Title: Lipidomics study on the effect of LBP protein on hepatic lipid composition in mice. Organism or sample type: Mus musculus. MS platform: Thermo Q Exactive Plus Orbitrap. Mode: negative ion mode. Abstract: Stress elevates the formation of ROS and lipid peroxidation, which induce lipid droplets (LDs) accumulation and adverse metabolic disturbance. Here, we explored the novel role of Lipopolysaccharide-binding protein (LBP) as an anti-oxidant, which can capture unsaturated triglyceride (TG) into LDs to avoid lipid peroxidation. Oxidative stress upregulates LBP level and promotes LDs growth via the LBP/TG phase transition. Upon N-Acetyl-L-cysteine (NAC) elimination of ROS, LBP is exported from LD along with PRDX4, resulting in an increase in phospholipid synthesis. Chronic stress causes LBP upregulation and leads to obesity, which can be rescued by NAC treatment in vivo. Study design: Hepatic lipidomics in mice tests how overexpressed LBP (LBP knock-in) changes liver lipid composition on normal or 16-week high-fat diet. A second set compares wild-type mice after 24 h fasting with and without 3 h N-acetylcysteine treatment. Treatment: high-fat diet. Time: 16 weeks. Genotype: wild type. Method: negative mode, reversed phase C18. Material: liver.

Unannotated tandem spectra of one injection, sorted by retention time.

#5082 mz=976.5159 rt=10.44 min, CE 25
102.9469 (42), 125.1285 (3), 145.9395 (5), 146.9364 (100), 168.0255 (4), 189.9299 (3), 190.9263 (49), 321.9857 (4), 617.6852 (3), 737.8832 (4), 750.3824 (4)

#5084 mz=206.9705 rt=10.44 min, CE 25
118.9911 (15), 121.0276 (3), 161.0435 (1), 162.9808 (100), 164.8936 (3), 206.9706 (45)

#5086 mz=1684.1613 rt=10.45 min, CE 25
112.9837 (100), 210.4436 (1), 279.2304 (17), 283.2621 (6), 370.6958 (1), 515.4778 (1), 770.5668 (12), 1063.1652 (1), 1150.6177 (1)

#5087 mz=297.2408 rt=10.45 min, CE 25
279.2289 (2), 297.2408 (100)

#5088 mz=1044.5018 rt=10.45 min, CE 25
102.9468 (34), 146.9364 (99), 164.9409 (8), 174.9534 (12), 190.9264 (100), 236.8665 (7), 274.2059 (7), 302.9534 (8), 490.9179 (9)

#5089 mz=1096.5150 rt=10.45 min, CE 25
110.9328 (6), 146.9589 (12), 174.9540 (100), 239.1100 (5), 242.9415 (39), 611.2707 (5), 671.1970 (6)

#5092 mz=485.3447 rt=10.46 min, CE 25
83.0487 (19), 86.9032 (18), 111.0796 (97), 156.9386 (19), 173.0795 (36), 228.8069 (24), 229.1066 (62), 247.1168 (52), 255.2304 (100), 485.3445 (49)

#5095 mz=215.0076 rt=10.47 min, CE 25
214.9580 (1), 215.0078 (100)

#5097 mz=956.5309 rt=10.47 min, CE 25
84.9918 (5), 102.9550 (100), 112.9833 (15), 170.9419 (7), 174.9095 (5), 228.2336 (11), 364.6882 (6), 550.0185 (6), 551.3503 (6), 873.0303 (7)

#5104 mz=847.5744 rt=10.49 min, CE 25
91.0176 (97), 142.8988 (95), 436.8332 (92), 445.1118 (100)

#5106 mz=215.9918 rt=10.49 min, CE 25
144.0072 (2), 215.9916 (100)

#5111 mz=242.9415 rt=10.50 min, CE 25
110.0228 (2), 144.8856 (1), 146.9592 (27), 174.9541 (100), 181.1574 (1), 189.0061 (1), 225.1483 (2)

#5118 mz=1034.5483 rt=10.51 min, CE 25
112.9838 (100), 136.9080 (4), 174.9542 (5), 180.9714 (10), 212.8730 (3), 248.3148 (3), 248.9588 (4), 442.1661 (3), 687.0976 (3)

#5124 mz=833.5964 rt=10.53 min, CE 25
227.2836 (34), 279.2302 (77), 280.2338 (100), 281.2390 (43), 282.2440 (15), 283.2625 (43), 284.2669 (31), 285.2693 (17), 773.5762 (78)

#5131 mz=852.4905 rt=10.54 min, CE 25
112.9837 (7), 229.2623 (9), 229.2841 (6), 255.2311 (35), 259.9129 (5), 281.2468 (100), 283.2623 (24), 284.2637 (6), 303.2314 (44), 304.2352 (18), 310.6890 (5), 452.2761 (10), 716.5183 (82), 767.5397 (11), 784.5053 (10)

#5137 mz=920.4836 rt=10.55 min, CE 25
83.0902 (14), 112.9838 (25), 144.8856 (18), 147.9285 (16), 163.1285 (15), 196.0363 (37), 255.2305 (26), 281.2474 (59), 283.2622 (31), 303.2299 (100), 381.0742 (15), 385.6503 (15), 430.4893 (18), 544.2319 (20), 588.2222 (21), 674.0785 (17), 716.5209 (61), 766.5291 (33), 767.5378 (18), 828.4470 (45), 852.5074 (24)

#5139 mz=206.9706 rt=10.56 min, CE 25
77.0111 (1), 118.9911 (15), 121.0276 (4), 161.0432 (2), 162.9808 (100), 163.0750 (1), 163.1107 (1), 164.8936 (7), 206.9707 (47)

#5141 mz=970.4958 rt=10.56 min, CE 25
110.9209 (3), 112.9838 (30), 259.2411 (3), 265.0007 (3), 283.2625 (27), 303.2308 (100), 303.2703 (6), 480.3094 (9), 588.0950 (3), 766.5353 (71), 834.5263 (11)

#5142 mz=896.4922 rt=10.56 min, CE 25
126.9034 (8), 144.8866 (2), 279.9890 (5), 283.2607 (12), 297.9983 (24), 303.2303 (26), 341.8404 (3), 403.8120 (2), 413.2206 (6), 433.1889 (23), 447.1767 (3), 564.2576 (36), 584.2259 (18), 766.5422 (3), 787.7328 (3), 896.4924 (100)

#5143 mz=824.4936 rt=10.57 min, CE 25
140.0096 (3), 162.1400 (2), 204.8621 (2), 259.2410 (6), 283.2622 (34), 303.2306 (100), 303.2700 (4), 317.8624 (3), 361.1867 (5), 480.3076 (9), 766.5338 (35), 815.3700 (3), 824.4922 (40)

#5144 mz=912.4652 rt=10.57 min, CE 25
78.9573 (6), 78.9760 (4), 110.9349 (4), 126.9031 (8), 251.9717 (5), 269.9861 (6), 281.9462 (5), 283.2635 (6), 285.9773 (43), 295.9636 (6), 299.9580 (9), 303.2317 (15), 491.1865 (6), 534.2250 (10), 536.2428 (45), 552.2325 (21), 554.1955 (8), 556.2105 (16), 580.2311 (100), 581.2308 (7), 600.2007 (30), 700.4108 (5), 820.4551 (82)

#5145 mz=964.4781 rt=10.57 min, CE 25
110.9353 (4), 138.1455 (4), 146.9592 (6), 174.9545 (35), 297.9991 (15), 303.2299 (11), 433.1863 (11), 564.2581 (24), 584.2303 (8), 716.1699 (4), 787.0967 (5), 896.4919 (100)

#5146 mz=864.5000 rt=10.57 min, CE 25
79.9556 (5), 96.9583 (100), 98.0537 (2), 132.9823 (2), 168.0428 (2), 269.2248 (2), 303.2305 (4), 329.9615 (2), 357.3840 (2)

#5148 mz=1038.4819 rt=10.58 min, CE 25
111.8521 (9), 112.9837 (72), 126.9709 (9), 136.9087 (17), 170.1285 (10), 208.0983 (10), 283.2633 (31), 303.2316 (98), 357.7227 (12), 463.3307 (12), 492.8925 (10), 708.2976 (11), 766.5345 (100), 834.5271 (31)

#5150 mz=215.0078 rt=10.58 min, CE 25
214.9590 (1), 215.0078 (100), 215.0469 (1), 215.0563 (1)

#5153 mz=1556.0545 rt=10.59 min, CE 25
130.9716 (3), 140.0105 (5), 146.0631 (4), 160.6981 (4), 184.7242 (3), 196.0345 (3), 229.6546 (5), 258.1981 (3), 259.2404 (9), 283.2625 (44), 284.8416 (4), 303.2309 (100), 304.2362 (5), 371.4469 (4), 480.3038 (6), 511.2362 (4), 766.5349 (46)

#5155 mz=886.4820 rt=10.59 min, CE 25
79.9557 (2), 87.0364 (2), 96.9583 (100), 110.9333 (3), 224.9313 (3), 283.2619 (9), 303.2314 (16), 401.3141 (2), 403.9847 (3), 423.1617 (4), 433.2893 (3), 726.5663 (4), 766.5367 (6), 886.4698 (18)

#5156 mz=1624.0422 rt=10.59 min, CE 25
79.4663 (13), 81.5218 (13), 92.1740 (15), 121.9875 (14), 245.9591 (14), 283.2614 (56), 303.2317 (100), 316.7672 (16), 335.9027 (13), 392.5553 (14), 766.5331 (87)

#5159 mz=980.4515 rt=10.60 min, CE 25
86.0223 (8), 118.9396 (7), 126.8725 (8), 144.8861 (6), 146.9361 (33), 148.8339 (7), 190.9269 (19), 205.1241 (8), 285.9764 (19), 303.2303 (14), 534.2180 (9), 536.2401 (25), 552.2361 (17), 556.2130 (11), 580.2311 (100), 600.2010 (22), 820.4531 (51), 912.4651 (25)

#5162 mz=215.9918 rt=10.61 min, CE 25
144.0071 (2), 215.9914 (100)

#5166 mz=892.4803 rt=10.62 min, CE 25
102.9551 (29), 256.8010 (10), 283.2614 (42), 303.2307 (100), 391.7878 (9), 418.5048 (13), 480.3093 (18), 720.0171 (10), 766.5362 (48), 824.4951 (85)

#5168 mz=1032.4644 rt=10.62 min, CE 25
146.9595 (10), 174.9540 (57), 175.9163 (7), 303.2292 (13), 896.4906 (100)

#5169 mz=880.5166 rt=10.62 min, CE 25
75.9436 (10), 216.0487 (10), 272.9568 (11), 283.2618 (45), 285.2568 (12), 303.2302 (37), 329.2458 (67), 357.2607 (11), 548.2820 (35), 568.2464 (14), 820.5745 (42), 880.5125 (100)

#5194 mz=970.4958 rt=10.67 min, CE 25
112.9838 (55), 250.8849 (11), 283.2620 (35), 303.2309 (100), 333.7973 (10), 480.3089 (13), 766.5351 (92), 834.5280 (20)

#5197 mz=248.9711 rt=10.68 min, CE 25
112.9838 (100), 136.9076 (2), 180.9108 (17), 180.9712 (2), 248.9712 (78)

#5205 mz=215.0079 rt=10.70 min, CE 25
214.9582 (1), 215.0078 (100), 215.0470 (1), 215.0558 (1)

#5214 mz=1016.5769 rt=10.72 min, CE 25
112.9838 (100), 172.8484 (9), 246.1671 (8), 247.7564 (8), 332.1405 (8), 429.4810 (8), 455.9814 (8), 592.2961 (8), 658.5416 (7), 680.2280 (9), 708.7277 (8)

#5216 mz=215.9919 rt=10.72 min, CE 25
144.0071 (2), 215.9917 (100)

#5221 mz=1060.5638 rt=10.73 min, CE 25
112.9838 (100), 126.9030 (5), 154.1139 (5), 180.9706 (9), 248.9557 (5)

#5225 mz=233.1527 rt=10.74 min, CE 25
87.0189 (2), 97.0642 (17), 99.9242 (3), 100.9241 (7), 115.9191 (3), 116.9188 (7), 117.9266 (3), 136.9310 (3), 144.9215 (3), 145.9225 (3), 159.0643 (40), 164.9239 (14), 165.0390 (3), 166.8467 (3), 172.8662 (3), 176.9396 (6), 186.9451 (6), 187.9338 (3), 188.9408 (15), 233.1528 (100)

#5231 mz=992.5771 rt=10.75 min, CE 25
112.9838 (100), 180.9707 (8), 230.2147 (5), 279.7825 (4), 601.4855 (5), 750.6776 (5), 856.5092 (11), 890.4998 (4)

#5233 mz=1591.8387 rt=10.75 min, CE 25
75.0071 (8), 87.0071 (47), 94.5744 (5), 101.0228 (13), 126.2164 (7), 152.0333 (7), 153.4017 (5), 154.0242 (6), 158.0437 (22), 161.0435 (7), 215.5203 (7), 262.0912 (12), 301.5453 (24), 306.0806 (100), 328.0627 (56), 350.0464 (7), 551.7077 (7), 620.5903 (7), 1147.7687 (16), 1154.9434 (7), 1285.4271 (7), 1454.8536 (35)

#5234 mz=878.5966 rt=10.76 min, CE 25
93.9148 (1), 112.9837 (6), 140.0105 (2), 196.0358 (2), 212.8933 (1), 279.2309 (100), 283.2621 (30), 480.3070 (6), 504.3288 (1), 566.1708 (2), 570.2014 (5), 742.5348 (65), 810.5242 (9), 878.5974 (46)

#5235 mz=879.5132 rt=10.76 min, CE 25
96.9583 (7), 112.9839 (10), 162.9660 (4), 197.2144 (5), 279.2307 (100), 280.2343 (46), 283.2615 (29), 284.2643 (17), 358.8110 (4), 480.3111 (5), 481.3101 (4), 742.5356 (15), 743.5385 (82), 811.5261 (10)

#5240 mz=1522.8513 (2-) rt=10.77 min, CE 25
87.0070 (28), 112.9852 (15), 247.3950 (15), 262.0893 (15), 301.5200 (30), 301.5612 (57), 306.0807 (100), 328.0634 (94), 437.3995 (15), 452.0251 (16), 1147.7738 (17), 1454.8600 (71), 1471.2423 (18), 1476.8279 (19)

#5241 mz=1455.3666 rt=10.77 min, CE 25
75.0071 (6), 87.0070 (33), 89.0227 (7), 100.0386 (3), 101.0226 (9), 110.0229 (2), 112.0388 (3), 113.0226 (8), 116.0334 (7), 119.0331 (4), 142.0491 (3), 143.0330 (5), 153.0173 (2), 154.0491 (6), 158.0439 (18), 161.0437 (3), 170.0439 (2), 179.0542 (2), 184.0595 (2), 186.0388 (4), 202.0700 (3), 218.0651 (6), 262.0913 (7), 306.0809 (100), 620.5953 (5), 782.6486 (3), 944.7033 (5), 1147.7778 (10)

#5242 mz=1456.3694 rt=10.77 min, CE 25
75.0070 (8), 87.0070 (37), 89.0227 (6), 100.0386 (4), 101.0226 (11), 110.0229 (3), 112.0384 (3), 113.0225 (8), 116.0334 (7), 119.0331 (5), 142.0491 (4), 143.0332 (5), 153.0174 (2), 154.0489 (6), 158.0439 (19), 159.0475 (2), 161.0434 (4), 179.0542 (3), 186.0389 (5), 202.0703 (4), 218.0652 (7), 262.0912 (8), 306.0808 (100), 307.0841 (18), 620.5961 (2), 621.5988 (3), 945.7019 (3), 1148.7803 (8)

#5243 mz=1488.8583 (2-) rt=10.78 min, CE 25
75.4788 (13), 77.5858 (12), 81.5588 (12), 87.0066 (15), 87.6430 (16), 135.8735 (13), 193.1962 (13), 255.5252 (15), 260.1639 (12), 279.2300 (26), 280.2342 (24), 301.5341 (31), 306.0812 (100), 328.0620 (50), 342.6531 (13), 344.9338 (14), 521.2147 (15), 1147.7754 (21), 1454.8597 (50), 1455.8566 (18), 1548.0908 (14), 2821.2095 (17)

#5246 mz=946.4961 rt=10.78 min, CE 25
110.9301 (4), 112.9838 (33), 136.8768 (3), 195.9459 (3), 199.2157 (3), 262.9562 (3), 279.2307 (100), 279.2647 (6), 283.2621 (32), 351.1310 (4), 453.7164 (4), 480.3064 (8), 570.2029 (4), 660.6689 (3), 742.5340 (80), 810.5288 (17)

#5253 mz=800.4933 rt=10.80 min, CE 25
110.9425 (4), 144.9031 (4), 175.8466 (5), 247.9927 (4), 279.2305 (100), 283.2620 (31), 327.2292 (6), 480.3074 (8), 489.0627 (4), 619.3354 (4), 742.5328 (40), 800.4930 (44)

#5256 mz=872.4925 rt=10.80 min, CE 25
96.9581 (12), 112.9836 (17), 115.9314 (10), 126.9034 (12), 239.0251 (8), 279.2315 (22), 283.2628 (12), 297.9984 (21), 409.1866 (19), 471.9398 (9), 560.2260 (21), 564.2598 (29), 872.4911 (100)
